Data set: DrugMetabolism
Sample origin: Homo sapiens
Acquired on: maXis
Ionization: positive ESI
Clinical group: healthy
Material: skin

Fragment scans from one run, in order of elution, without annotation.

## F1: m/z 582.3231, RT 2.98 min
89.0547 2177 / 102.0637 525 / 133.0835 3196 / 177.1129 1855 / 199.1212 1332 / 221.1378 1065 / 351.1779 587 / 351.2115 666 /
579.3090 900 / 582.3234 10000

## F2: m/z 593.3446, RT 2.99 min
89.0567 5376 / 133.0816 10000 / 166.0878 5962 / 177.1090 4597 / 188.1004 8188 / 210.1114 5991 / 221.1344 3064 / 232.1292 6099 /
254.1436 2925 / 593.3359 4038

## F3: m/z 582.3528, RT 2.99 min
89.0559 10000 / 133.0835 8382 / 155.0956 5113 / 177.1068 4008 / 188.1067 2427 / 199.1223 6068 / 221.1371 5992 / 268.0776 4118 /
320.1259 2206 / 579.2723 2683

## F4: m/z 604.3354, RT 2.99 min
89.0558 490 / 133.0833 864 / 166.0881 467 / 177.1138 716 / 199.1232 413 / 276.1539 413 / 293.1427 451 / 601.3210 1027 /
601.8439 864 / 604.3361 10000

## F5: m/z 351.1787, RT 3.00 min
235.0921 4939 / 257.0987 525 / 277.1073 935 / 293.1342 1813 / 294.1451 1084 / 295.1562 536 / 333.1962 935 / 349.1587 3364 /
349.1954 2179 / 351.1807 10000

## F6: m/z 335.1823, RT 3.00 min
108.0820 195 / 149.0567 480 / 150.0565 274 / 151.1117 184 / 167.0683 274 / 192.0696 218 / 234.7356 229 / 245.0822 190 /
333.1634 1106 / 335.1847 10000

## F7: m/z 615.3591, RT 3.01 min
89.0553 8613 / 133.0819 10000 / 144.0747 4402 / 166.0876 2632 / 177.1144 9282 / 188.1040 2678 / 209.0802 3494 / 221.1365 6172 /
329.1343 2822 / 613.3469 5405

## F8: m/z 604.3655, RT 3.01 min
89.0548 8942 / 131.0719 2549 / 133.0830 10000 / 167.0710 2549 / 177.1087 6667 / 221.1356 5175 / 243.1470 3176 / 351.1783 2706 /
351.2075 3099 / 363.1807 3295

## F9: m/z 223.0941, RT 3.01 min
99.0417 333 / 139.9615 589 / 149.0874 563 / 166.1238 410 / 177.0638 397 / 184.0488 371 / 201.0897 627 / 207.0640 320 /
208.0923 384 / 223.0928 10000

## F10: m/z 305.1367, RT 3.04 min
133.0647 602 / 163.1190 564 / 187.1082 501 / 197.0062 602 / 214.0631 464 / 283.0492 476 / 296.1096 514 / 303.1139 714 /
303.1857 514 / 305.1349 10000

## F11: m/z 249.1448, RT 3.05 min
83.0807 177 / 129.0468 355 / 159.0597 243 / 163.0934 249 / 179.1113 207 / 183.1078 189 / 209.0852 201 / 223.0934 195 /
236.1154 189 / 249.1460 10000

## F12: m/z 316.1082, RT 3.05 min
105.0260 916 / 115.0345 764 / 149.0569 10000 / 150.0649 916 / 185.0369 1470 / 227.1200 1183 / 249.0210 820 / 249.1453 1107 /
259.0891 2195 / 316.1100 3130

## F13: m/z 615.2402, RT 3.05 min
141.0927 416 / 145.0851 440 / 211.1205 376 / 247.1313 448 / 283.1596 352 / 349.2015 408 / 417.1593 688 / 613.2429 368 /
613.3441 657 / 615.2421 10000

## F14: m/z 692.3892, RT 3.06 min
95.0459 792 / 132.0858 674 / 133.0855 652 / 190.1055 556 / 263.1272 556 / 349.2013 674 / 351.2156 834 / 441.2227 599 /
682.1870 577 / 692.3881 10000

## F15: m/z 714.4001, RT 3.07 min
81.0278 912 / 89.0513 1077 / 133.0891 787 / 175.1260 718 / 177.0870 718 / 261.1504 815 / 569.9852 704 / 711.3719 787 /
711.9191 1437 / 714.4030 10000

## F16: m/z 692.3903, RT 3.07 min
133.0839 1571 / 147.1160 1521 / 155.0959 1621 / 197.1294 1595 / 221.1360 1471 / 335.1706 2020 / 347.1826 1646 / 365.1947 1671 /
516.5286 1621 / 692.3893 10000

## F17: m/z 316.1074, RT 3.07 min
110.0793 924 / 143.0650 1042 / 149.0569 10000 / 150.0619 1327 / 179.0844 806 / 185.1109 806 / 200.0848 829 / 211.1084 853 /
234.1554 995 / 249.1408 1375

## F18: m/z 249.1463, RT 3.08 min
137.0428 450 / 149.0580 318 / 152.0476 309 / 163.1080 356 / 213.0473 524 / 218.0792 346 / 224.9550 318 / 239.1182 374 /
247.1227 318 / 249.1456 10000

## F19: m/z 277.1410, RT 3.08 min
81.0665 431 / 130.0436 472 / 157.0506 472 / 157.1016 569 / 193.0647 431 / 197.0790 486 / 202.0994 597 / 258.1501 542 /
266.1203 569 / 277.1421 10000

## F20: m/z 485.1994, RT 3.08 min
89.0543 1436 / 133.0826 1782 / 166.0903 1501 / 177.1055 908 / 277.1430 1997 / 317.0790 2573 / 482.2914 974 / 483.2045 974 /
483.2609 2311 / 485.2029 10000

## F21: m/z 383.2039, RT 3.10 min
123.0366 4707 / 149.0903 1073 / 167.0664 4194 / 195.1321 1097 / 211.0948 1732 / 321.1895 1244 / 381.1491 1732 / 381.1869 7583 /
381.2262 3147 / 383.2002 10000

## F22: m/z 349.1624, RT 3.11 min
79.0505 746 / 99.0734 781 / 113.0973 659 / 153.0929 659 / 165.0885 868 / 248.0493 712 / 251.0727 850 / 291.1545 902 /
347.1822 2828 / 349.1648 10000

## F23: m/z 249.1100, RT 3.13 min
93.0657 265 / 168.0363 238 / 175.0269 192 / 180.9759 225 / 185.1129 225 / 190.0875 285 / 207.1439 232 / 220.1081 305 /
237.1129 324 / 249.1084 10000

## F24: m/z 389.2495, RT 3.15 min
155.1068 530 / 181.0463 587 / 233.0800 874 / 249.1127 673 / 337.1138 731 / 341.1291 645 / 351.2485 645 / 387.1829 645 /
387.2196 587 / 389.2528 10000

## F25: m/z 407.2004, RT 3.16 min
101.0569 797 / 105.0687 889 / 149.0573 870 / 251.1308 1351 / 252.1228 1055 / 304.1654 870 / 389.2139 833 / 405.1908 3926 /
405.2281 3093 / 407.2036 10000

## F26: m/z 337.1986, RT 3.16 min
105.0308 132 / 123.0875 125 / 243.1286 135 / 275.1806 121 / 275.2098 118 / 301.1766 142 / 335.1386 211 / 335.1816 2280 /
335.2180 416 / 337.1999 10000

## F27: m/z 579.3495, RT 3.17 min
87.0395 1979 / 131.0641 1475 / 267.1562 1907 / 339.1198 1619 / 365.1529 1511 / 365.2064 1547 / 385.2508 1547 / 577.2626 3093 /
577.3322 6079 / 579.3494 10000

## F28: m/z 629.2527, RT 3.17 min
123.0812 878 / 149.0551 972 / 191.0686 1121 / 209.0770 1925 / 291.1587 860 / 351.1952 860 / 404.1457 972 / 568.2617 934 /
627.3341 1159 / 629.2531 10000

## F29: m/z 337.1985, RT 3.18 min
123.1189 118 / 165.0869 121 / 237.0843 121 / 321.1759 172 / 335.1069 133 / 335.1480 275 / 335.1881 1158 / 335.2279 233 /
335.6707 130 / 337.2000 10000

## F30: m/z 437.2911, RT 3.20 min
231.1183 504 / 255.0919 671 / 335.2401 518 / 341.1018 559 / 373.6828 587 / 374.1301 518 / 417.2211 545 / 435.2331 9204 /
435.2635 4880 / 437.2877 10000

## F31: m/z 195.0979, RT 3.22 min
113.0452 803 / 121.0983 803 / 123.0818 551 / 125.9457 734 / 143.0457 872 / 154.9560 642 / 155.1041 551 / 177.1278 619 /
185.1131 573 / 195.0973 10000

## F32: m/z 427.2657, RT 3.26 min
139.0714 515 / 203.1012 515 / 213.1134 646 / 223.1261 464 / 267.1668 464 / 351.2152 474 / 393.2468 464 / 425.2090 1403 /
425.2473 656 / 427.2670 10000

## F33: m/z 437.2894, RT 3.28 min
135.0776 290 / 163.9712 276 / 251.1669 323 / 307.1713 244 / 377.1884 329 / 380.2097 263 / 392.2182 257 / 435.1601 421 /
435.2426 3345 / 437.2878 10000

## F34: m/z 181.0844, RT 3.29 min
79.0521 1046 / 99.0412 2778 / 113.9579 915 / 135.0775 3694 / 136.9148 948 / 141.9536 2942 / 159.9678 2026 / 163.0778 3333 /
172.9975 1078 / 181.0828 10000

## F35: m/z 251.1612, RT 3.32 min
98.0162 559 / 105.0292 1283 / 150.0522 559 / 191.1034 362 / 192.0773 559 / 205.1550 493 / 240.1197 378 / 244.1201 954 /
247.0809 444 / 251.1612 10000

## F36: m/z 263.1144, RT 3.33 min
132.0859 435 / 133.0472 423 / 139.0353 935 / 143.0817 410 / 171.0667 538 / 221.1050 384 / 225.0860 371 / 245.0724 435 /
261.1087 10000 / 263.1147 4419

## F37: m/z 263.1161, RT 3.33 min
139.0335 400 / 151.0712 435 / 152.0729 350 / 167.0663 498 / 219.0945 301 / 250.0604 336 / 261.1096 10000 / 263.1163 2614

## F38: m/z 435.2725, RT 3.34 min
206.1133 369 / 213.1095 546 / 235.1285 384 / 261.1057 332 / 319.1529 531 / 401.2162 421 / 433.1668 354 / 433.2235 2133 /
433.2492 1328 / 435.2733 10000

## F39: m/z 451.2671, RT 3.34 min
225.1135 334 / 265.1454 411 / 309.1629 686 / 335.1802 1598 / 336.1888 698 / 393.2211 1038 / 433.2665 364 / 434.2583 352 /
449.2530 3477 / 451.2651 10000

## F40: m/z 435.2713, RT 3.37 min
125.0945 393 / 163.0734 2152 / 225.0973 373 / 318.1537 380 / 319.1580 360 / 417.2300 480 / 433.1751 500 / 433.2181 1093 /
433.2570 1539 / 435.2712 10000

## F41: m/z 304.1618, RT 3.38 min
83.0808 5659 / 99.0842 4104 / 105.0279 5615 / 178.9983 3916 / 215.0204 5234 / 219.0959 6650 / 245.1094 4529 / 269.1018 9102 /
287.1161 10000 / 295.1607 7266

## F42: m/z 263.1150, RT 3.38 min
261.1096 10000 / 263.1151 3563

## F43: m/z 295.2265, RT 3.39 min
95.0830 1326 / 121.0982 1534 / 133.1020 1256 / 165.1259 1907 / 171.1008 1511 / 259.2043 1534 / 277.1777 1698 / 277.2183 10000 /
278.2188 2883 / 295.2302 6440

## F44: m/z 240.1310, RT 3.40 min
105.0297 2239 / 163.0735 10000 / 164.0768 1053

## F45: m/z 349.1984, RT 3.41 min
97.0990 258 / 155.1021 227 / 195.1434 218 / 258.1000 316 / 284.0594 338 / 315.2047 205 / 329.0631 227 / 347.1477 1028 /
347.1824 570 / 349.1981 10000

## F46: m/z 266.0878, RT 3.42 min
81.0266 849 / 105.0313 3811 / 106.0357 830 / 163.0734 2812 / 182.9714 830 / 209.0258 1088 / 212.9852 1255 / 235.0049 1356 /
253.0161 10000 / 254.0226 1642

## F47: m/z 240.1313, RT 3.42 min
105.0297 2368 / 117.0880 1120 / 163.0735 10000 / 164.0769 1007

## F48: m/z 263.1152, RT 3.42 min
261.1099 10000 / 263.1156 2299

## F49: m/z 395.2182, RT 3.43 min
85.0360 5703 / 86.0389 869 / 149.0563 1020 / 185.1272 4963 / 245.1172 1146 / 258.1033 1133 / 276.1449 1058 / 393.1877 1725 /
393.2244 1247 / 395.2176 10000

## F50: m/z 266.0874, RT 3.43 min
105.0298 5664 / 117.0899 1470 / 163.0742 4495 / 200.9835 1569 / 211.1340 1041 / 212.9828 2554 / 241.0150 1170 / 253.0145 10000 /
254.0150 1370 / 266.0898 1569

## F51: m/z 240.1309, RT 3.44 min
105.0297 2532 / 117.0877 1106 / 163.0737 10000 / 164.0768 1108

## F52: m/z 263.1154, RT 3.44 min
261.1095 10000 / 263.1155 3787

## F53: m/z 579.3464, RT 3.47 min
217.1254 668 / 335.1879 1324 / 337.1051 643 / 338.1093 730 / 379.2044 854 / 521.3054 1361 / 576.2795 656 / 576.3292 643 /
577.3371 8999 / 579.3507 10000

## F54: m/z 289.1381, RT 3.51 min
180.0781 1053 / 186.0734 1448 / 206.0814 1184 / 218.2026 1118 / 235.2027 1118 / 237.0948 1020 / 241.0762 1020 / 249.1494 1151 /
281.1593 1151 / 289.1404 10000

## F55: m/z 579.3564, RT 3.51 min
193.0821 837 / 213.1090 572 / 261.1452 625 / 267.1526 752 / 335.1823 815 / 337.1001 858 / 576.3234 815 / 577.2568 1293 /
577.3352 10000 / 579.3495 8379

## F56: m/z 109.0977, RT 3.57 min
77.9916 912 / 82.9918 646 / 86.9977 1083 / 95.0063 665 / 96.0051 418 / 109.0965 10000

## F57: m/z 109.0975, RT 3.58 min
78.0017 380 / 81.0672 570 / 86.9982 1064 / 95.9993 399 / 109.0980 10000

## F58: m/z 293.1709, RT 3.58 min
93.0657 1298 / 111.0763 831 / 123.0376 4653 / 149.1014 813 / 151.1086 779 / 177.0887 1765 / 183.1009 2335 / 191.0796 761 /
235.1293 3530 / 293.1713 10000

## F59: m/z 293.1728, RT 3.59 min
95.0433 1381 / 123.0378 3000 / 165.1258 1190 / 183.0998 1143 / 219.1478 1071 / 235.1329 2238 / 272.1295 1166 / 275.1963 1310 /
277.1785 1166 / 293.1708 10000

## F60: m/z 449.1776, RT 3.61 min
133.0619 865 / 193.1197 564 / 283.0233 459 / 333.0984 964 / 351.2165 538 / 411.2351 525 / 429.2541 1135 / 447.2385 1810 /
447.2692 1069 / 449.1776 10000

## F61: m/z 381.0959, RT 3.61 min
119.0830 635 / 123.0389 591 / 209.1157 547 / 233.0889 1367 / 234.0825 492 / 256.0620 525 / 379.1750 1609 / 379.2029 1947 /
379.2433 897 / 381.0955 10000

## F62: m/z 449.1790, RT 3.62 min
193.1182 280 / 227.1292 214 / 245.1421 190 / 307.1489 209 / 333.0937 634 / 334.0996 157 / 367.1801 157 / 447.2337 596 /
447.2715 632 / 449.1780 10000

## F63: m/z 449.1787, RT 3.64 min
145.1006 255 / 149.0565 294 / 205.0782 255 / 287.2073 249 / 295.1488 283 / 333.0975 476 / 365.1996 244 / 446.2232 249 /
447.2382 1075 / 449.1786 10000

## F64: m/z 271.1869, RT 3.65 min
93.0666 700 / 99.0391 635 / 109.0980 591 / 123.0790 613 / 140.1034 722 / 195.1340 722 / 199.0288 657 / 251.2041 1860 /
260.0979 788 / 271.1883 10000

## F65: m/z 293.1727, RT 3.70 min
111.0767 2791 / 123.0384 2607 / 149.0969 1565 / 153.0919 1533 / 165.0869 1227 / 183.1001 1350 / 247.2007 1257 / 285.0608 1656 /
287.1156 1687 / 293.1729 10000

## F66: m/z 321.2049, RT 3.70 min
133.0986 1254 / 167.1020 1003 / 226.1313 1226 / 249.1508 919 / 277.2172 1058 / 293.1748 1142 / 313.0963 1115 / 319.1565 3621 /
319.1892 1866 / 321.2053 10000

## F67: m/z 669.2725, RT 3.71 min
155.1052 435 / 325.1216 451 / 429.1861 878 / 489.2237 569 / 549.2294 1542 / 609.2572 1945 / 610.2581 624 / 666.4052 451 /
667.3445 696 / 669.2742 10000

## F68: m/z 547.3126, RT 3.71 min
171.0959 3943 / 227.1302 4068 / 337.1023 6021 / 359.2043 6644 / 373.2212 6227 / 511.2948 4856 / 529.2975 5273 / 545.2693 4068 /
545.3397 7804 / 547.3163 10000

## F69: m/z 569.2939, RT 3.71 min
143.1077 945 / 177.1277 696 / 209.1520 591 / 361.2315 722 / 409.2197 630 / 566.3727 2428 / 567.2741 1771 / 567.3122 2742 /
567.3829 853 / 569.2900 10000

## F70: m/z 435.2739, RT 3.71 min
99.0431 307 / 143.1022 307 / 291.2011 501 / 303.1537 388 / 317.1758 526 / 335.1815 735 / 385.1033 315 / 415.2467 445 /
433.2540 5005 / 435.2726 10000

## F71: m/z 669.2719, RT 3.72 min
227.1415 442 / 337.1053 1094 / 338.1125 229 / 353.0989 633 / 354.1085 248 / 549.2361 254 / 609.2535 2050 / 610.2543 562 /
667.3551 464 / 669.2734 10000

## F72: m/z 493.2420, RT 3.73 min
81.0651 790 / 111.0388 661 / 129.0863 629 / 343.1454 661 / 439.3421 742 / 457.2610 726 / 491.2674 2808 / 491.2877 2644 /
491.3542 774 / 493.2404 10000

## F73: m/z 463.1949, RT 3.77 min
159.1147 357 / 245.1121 284 / 291.1769 330 / 379.1974 297 / 383.1521 350 / 389.1693 330 / 443.2703 337 / 461.2510 1565 /
461.2843 892 / 463.1967 10000

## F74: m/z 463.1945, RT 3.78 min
125.0946 220 / 262.1232 144 / 291.1924 163 / 347.1090 558 / 365.1407 160 / 380.1893 152 / 443.2841 220 / 461.2171 274 /
461.2552 657 / 463.1944 10000

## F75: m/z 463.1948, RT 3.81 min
139.0753 314 / 149.0916 328 / 234.0857 314 / 243.0870 398 / 275.1595 440 / 291.1594 509 / 347.1164 740 / 443.2769 335 /
461.2600 1053 / 463.1950 10000

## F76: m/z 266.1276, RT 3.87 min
93.0661 7433 / 140.0037 4597 / 163.0740 7843 / 163.1107 8649 / 182.0346 10000 / 190.9785 5813 / 191.0391 9462 / 219.0607 9328 /
237.0628 4459 / 247.0966 5679

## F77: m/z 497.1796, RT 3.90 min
163.1081 723 / 228.1672 707 / 259.0368 740 / 261.1013 981 / 351.2149 659 / 353.2126 771 / 479.3019 659 / 494.2812 756 /
495.2678 1511 / 497.1825 10000

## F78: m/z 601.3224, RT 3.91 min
117.0881 1354 / 175.1310 1019 / 227.1278 4873 / 365.1332 1259 / 397.2189 1704 / 413.2164 4028 / 583.3165 3281 / 585.3165 1274 /
598.3275 10000 / 599.3391 2468

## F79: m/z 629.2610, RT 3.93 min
227.1300 1571 / 261.0462 1992 / 299.0594 1532 / 317.0667 1379 / 387.2362 1417 / 441.1583 2683 / 469.1508 2815 / 627.3395 3103 /
627.3873 1437 / 629.2648 10000

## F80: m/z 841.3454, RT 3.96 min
221.1355 176 / 279.1781 149 / 339.2043 152 / 661.2820 190 / 721.3047 569 / 722.2991 206 / 781.3201 2096 / 782.3337 860 /
783.3429 209 / 841.3463 10000

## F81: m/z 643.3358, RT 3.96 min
227.1286 2263 / 245.0708 1965 / 333.2084 1567 / 383.2003 1517 / 453.1826 3557 / 455.2243 1766 / 625.3180 1741 / 640.3363 2861 /
641.2798 10000 / 641.3447 2712

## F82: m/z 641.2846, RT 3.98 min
227.1286 1770 / 377.2310 401 / 435.2363 443 / 453.1779 2705 / 454.1851 601 / 471.1900 1661 / 472.1942 443 / 484.2395 409 /
639.3502 818 / 641.2856 10000

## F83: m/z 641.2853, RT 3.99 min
183.0993 952 / 227.1207 2000 / 325.1826 1010 / 351.1632 838 / 401.2206 781 / 453.1793 3220 / 522.6450 857 / 638.3654 1276 /
639.3351 2952 / 641.2820 10000

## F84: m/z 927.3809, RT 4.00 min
569.2645 158 / 747.3246 270 / 807.3312 183 / 808.3439 344 / 818.2413 132 / 867.3630 1127 / 868.3696 265 / 869.3625 280 /
924.5391 158 / 927.3801 10000

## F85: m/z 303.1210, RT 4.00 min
105.0402 522 / 125.0918 582 / 149.0549 803 / 150.0970 723 / 173.0838 542 / 214.0764 542 / 252.1194 623 / 261.1084 643 /
301.1757 844 / 303.1219 10000

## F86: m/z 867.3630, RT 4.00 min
331.2278 353 / 399.4835 336 / 747.3229 897 / 807.2791 388 / 807.3405 1776 / 808.3403 509 / 809.3241 345 / 865.4102 431 /
865.4716 690 / 867.3621 10000

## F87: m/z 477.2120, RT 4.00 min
89.0533 1844 / 149.0217 1844 / 163.0726 5508 / 415.1862 1577 / 443.3206 1918 / 461.2881 1650 / 475.2264 4587 / 475.2809 3398 /
475.3064 4783 / 477.2079 10000

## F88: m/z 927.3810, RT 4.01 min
247.1489 95 / 437.1964 186 / 747.3204 142 / 807.3394 422 / 808.3395 194 / 809.3378 125 / 867.3674 916 / 868.3631 526 /
869.3634 227 / 927.3820 10000

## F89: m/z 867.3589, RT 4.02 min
293.1733 434 / 451.3154 443 / 529.2881 472 / 546.6705 424 / 607.5169 414 / 687.2971 819 / 807.3410 1127 / 864.5089 800 /
865.4027 578 / 867.3607 10000

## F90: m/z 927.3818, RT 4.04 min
365.2106 288 / 507.2402 185 / 747.3265 174 / 807.3392 390 / 808.3375 132 / 867.3566 1157 / 868.3582 365 / 869.3660 244 /
925.3530 128 / 927.3816 10000

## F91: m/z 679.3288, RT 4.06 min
133.1016 950 / 349.1513 1002 / 365.1365 1727 / 369.1651 1503 / 493.3015 950 / 677.3198 1761 / 677.3676 1433 / 677.3796 1486 /
677.4297 1917 / 679.3372 10000

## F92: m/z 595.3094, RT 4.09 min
182.9941 321 / 265.1398 455 / 301.1752 395 / 335.2370 432 / 393.2264 395 / 409.2237 350 / 592.3153 574 / 592.3506 552 /
593.3237 1835 / 595.3090 10000

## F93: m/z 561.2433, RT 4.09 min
244.2125 1304 / 345.1996 1594 / 419.2383 1546 / 421.2576 1498 / 441.2044 1715 / 447.2705 1304 / 501.2299 2463 / 559.2733 1812 /
559.3210 10000 / 561.2454 9905

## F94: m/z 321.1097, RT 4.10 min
97.0974 641 / 133.0971 544 / 143.0668 391 / 147.0988 432 / 154.8400 391 / 176.0778 739 / 187.1158 488 / 275.1818 404 /
319.1856 892 / 321.1098 10000

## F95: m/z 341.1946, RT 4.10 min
125.0978 878 / 163.0744 1426 / 179.1362 596 / 219.1379 596 / 261.0657 549 / 263.0674 674 / 269.1373 1693 / 339.1783 753 /
339.2534 3025 / 341.1934 10000

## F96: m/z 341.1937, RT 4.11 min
95.0797 494 / 157.0889 494 / 167.1096 546 / 269.1350 468 / 285.1355 624 / 323.2561 494 / 339.2041 780 / 339.2541 1248 /
339.6841 533 / 341.1935 10000

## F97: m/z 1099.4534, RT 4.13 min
453.2346 182 / 477.2682 307 / 679.2542 222 / 849.9600 193 / 979.4260 392 / 980.4268 199 / 1039.4315 1309 / 1078.6001 188 /
1095.4885 210 / 1099.4558 10000

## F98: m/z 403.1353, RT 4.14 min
211.9290 10000 / 213.9211 2440 / 229.9417 5332 / 259.1425 3613 / 277.1494 2922 / 300.1622 5815 / 375.1112 4880 / 378.0014 2529 /
398.1287 5962 / 401.2287 4126

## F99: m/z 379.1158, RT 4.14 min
212.9817 827 / 237.1438 777 / 249.1506 1103 / 251.0724 877 / 359.3289 827 / 360.2276 927 / 361.1509 927 / 377.1451 1128 /
377.2327 2756 / 379.1163 10000

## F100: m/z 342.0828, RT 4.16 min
105.0299 9370 / 106.0332 800 / 149.0572 10000 / 150.0624 965 / 239.0002 1774 / 265.0156 1901 / 281.0305 967 / 283.0264 8813 /
284.0285 1208 / 342.0814 1403

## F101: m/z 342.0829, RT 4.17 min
105.0298 7969 / 149.0573 10000 / 150.0615 749 / 238.9990 1159 / 265.0143 1516 / 281.0329 640 / 283.0260 8389 / 284.0283 1299 /
285.0272 881 / 342.0828 2153

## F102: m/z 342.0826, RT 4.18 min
105.0295 10000 / 106.0326 832 / 149.0573 9219 / 150.0609 834 / 238.9996 1440 / 265.0142 2007 / 283.0261 9673 / 284.0291 1292 /
285.0285 806 / 342.0836 2062

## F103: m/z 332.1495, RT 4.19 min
105.0298 612 / 149.0575 10000 / 150.0612 975

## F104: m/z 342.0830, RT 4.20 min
105.0295 6411 / 149.0575 10000 / 150.0618 826 / 182.9716 347 / 239.0014 726 / 265.0137 1108 / 283.0258 6978 / 284.0280 1078 /
285.0263 424 / 342.0828 2032

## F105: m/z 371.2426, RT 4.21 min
125.0927 1613 / 127.1076 887 / 131.0875 518 / 149.0579 2212 / 171.0966 645 / 189.1109 1602 / 227.1257 1083 / 324.3345 587 /
355.1625 668 / 371.2444 10000

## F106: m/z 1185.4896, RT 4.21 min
885.3882 170 / 945.4276 300 / 1005.4332 175 / 1006.4273 260 / 1065.4624 340 / 1066.4771 133 / 1125.4744 472 / 1126.4557 334 /
1128.4581 133 / 1185.4895 10000

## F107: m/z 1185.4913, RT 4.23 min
181.1229 94 / 443.2688 103 / 825.3682 105 / 1005.4379 253 / 1006.4290 143 / 1065.4377 300 / 1125.4702 642 / 1126.4677 562 /
1127.4767 230 / 1185.4908 10000

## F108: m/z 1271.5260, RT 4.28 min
706.3509 130 / 1031.4347 140 / 1032.4362 136 / 1091.4467 194 / 1151.4860 150 / 1152.4839 198 / 1211.5055 734 / 1212.5137 235 /
1269.5375 152 / 1271.5262 10000

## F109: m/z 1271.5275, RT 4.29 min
622.0410 72 / 1031.4478 121 / 1091.4839 148 / 1151.4723 293 / 1152.4973 172 / 1153.4813 106 / 1211.5081 409 / 1212.5033 325 /
1213.5057 219 / 1271.5277 10000

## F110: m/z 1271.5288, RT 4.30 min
273.1688 180 / 912.4072 160 / 1091.4729 223 / 1092.4783 146 / 1151.4888 223 / 1152.4930 366 / 1211.5072 551 / 1212.5122 569 /
1213.5117 189 / 1271.5300 10000

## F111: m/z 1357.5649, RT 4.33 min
773.8865 117 / 781.4510 95 / 1117.4810 135 / 1237.5175 174 / 1238.5352 203 / 1297.5402 563 / 1298.5334 306 / 1299.5459 213 /
1353.5939 105 / 1357.5631 10000

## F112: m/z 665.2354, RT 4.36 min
335.1236 427 / 337.1040 7729 / 338.1072 983 / 351.1205 10000 / 352.1241 1614 / 409.1386 376 / 662.3638 343 / 663.4319 858

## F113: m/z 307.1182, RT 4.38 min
105.0297 1356 / 149.0571 2051 / 151.1119 1167 / 163.1080 1420 / 165.0920 3469 / 179.1066 1545 / 245.1921 1451 / 263.1963 1451 /
291.1975 10000 / 305.1539 1641

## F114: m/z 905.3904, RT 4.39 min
513.3143 491 / 578.8018 421 / 579.3645 724 / 785.3506 514 / 845.9792 467 / 901.4583 537 / 901.5132 456 / 903.5096 748 /
903.5552 561 / 905.3895 10000

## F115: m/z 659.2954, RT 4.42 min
215.1430 2241 / 337.0970 2725 / 339.1122 1517 / 345.1805 10000 / 346.1891 3000 / 377.2358 3035 / 444.1525 1483 / 656.3777 1793 /
657.3652 2069 / 657.4286 1724

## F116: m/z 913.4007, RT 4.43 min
291.1971 807 / 337.1032 1144 / 415.2177 788 / 493.2457 826 / 499.2650 975 / 595.3896 788 / 599.3229 788 / 911.4693 769 /
911.5404 807 / 913.4033 10000

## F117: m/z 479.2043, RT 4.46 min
181.1226 465 / 223.0692 362 / 227.1209 362 / 293.2153 362 / 333.1777 594 / 476.2990 474 / 477.2186 396 / 477.2842 1094 /
477.3124 861 / 479.2062 10000

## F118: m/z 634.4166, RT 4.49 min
133.0832 698 / 365.1362 10000 / 366.1393 2468 / 436.3541 684 / 454.3581 1576 / 455.3491 1562 / 631.3457 977 / 631.3896 892 /
632.3818 4170 / 632.8700 2301
